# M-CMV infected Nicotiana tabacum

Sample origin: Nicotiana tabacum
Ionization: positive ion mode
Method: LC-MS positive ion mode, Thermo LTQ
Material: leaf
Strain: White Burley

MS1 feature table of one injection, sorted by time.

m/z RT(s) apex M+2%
632.5 325 8.0e4 -
323.4 326 1.8e5 -
304.2 326 6.8e5 -
309.4 326 1.1e5 -
287.2 326 9.3e4 -
537.6 327 6.3e5 5
532.3 327 4.8e5 7
907.7 327 5.4e5 -
902.5 327 1.4e5 -
860.7 327 1.2e5 -
765.7 328 2.3e5 -
753.9 328 8.6e4 18
719.7 328 5.1e5 15
701.7 328 2.4e5 -
714.4 328 1.3e5 17
751.7 328 1.3e5 -
795.7 328 1.2e5 -
753.7 328 8.0e4 19
717.6 328 7.5e5 -
96.1 328 1.1e5 -
367.4 328 9.2e4 -
289.3 329 3.7e6 2
635.3 329 2.2e6 -
329.4 329 1.7e6 3
306.1 329 1.2e6 2
271.3 329 1.2e6 2
559.6 329 3.1e5 11
634.5 329 2.7e5 -
303.4 329 1.6e5 -
695.7 330 8.5e4 -
619.5 330 9.8e4 15
779.7 330 4.5e5 17
393.3 330 2.3e5 8
520.4 330 2.0e5 10
375.3 330 1.2e5 -
777.7 330 8.7e4 -
542.6 330 8.3e4 -
745.7 331 2.5e6 18
740.4 331 6.6e5 24
654.2 331 6.0e5 9
601.4 331 2.7e5 8
379.2 331 2.6e5 -
637.5 331 2.5e5 19
583.5 331 1.6e5 -
565.5 331 8.1e4 -
760.6 331 7.7e4 -
718.5 332 9.7e4 -
324.3 332 8.0e4 -
539.6 332 8.0e4 -
847.8 332 8.0e4 -
316.3 332 7.7e4 -
723.7 332 2.6e5 12
289.3 332 2.3e5 -
763.7 332 1.8e5 -
677.6 332 1.5e5 21
271.3 332 1.2e5 -
691.7 332 8.8e4 -
764.4 333 2.0e6 10
769.7 333 1.8e6 14
585.6 333 2.3e5 9
721.8 333 2.2e5 -
758.7 333 1.7e5 -
600.6 333 1.0e5 -
716.6 333 1.0e5 -
832.8 334 1.2e5 -
747.7 335 3.5e5 17
890.4 335 8.0e4 -
885.7 335 4.4e5 29
845.8 335 8.8e4 -
801.7 336 1.4e5 -
843.7 336 1.2e5 -
289.3 336 8.8e4 -
329.5 336 8.7e4 -
717.7 337 1.8e5 -
332.3 337 1.2e5 7
907.7 337 1.5e5 -
715.7 337 9.9e4 -
888.7 337 8.8e4 -
496.6 338 1.8e5 5
866.8 338 1.0e5 -
372.2 338 2.3e5 6
377.4 338 1.4e5 -
991.9 338 1.1e5 27
731.7 339 1.8e5 13
799.7 339 9.0e4 -
954.5 339 1.3e6 18
953.9 339 4.1e5 -
613.7 339 2.0e5 -
959.9 340 2.9e6 17
444.4 340 1.3e5 10
743.7 340 2.3e5 -
723.7 340 2.1e5 -
444.2 340 1.1e5 -
744.7 340 9.2e4 -
536.2 340 1.5e5 -
803.8 340 9.8e4 -
537.2 340 8.8e4 -
412.3 341 5.3e5 -
749.8 341 1.3e5 29
757.8 341 8.5e4 -
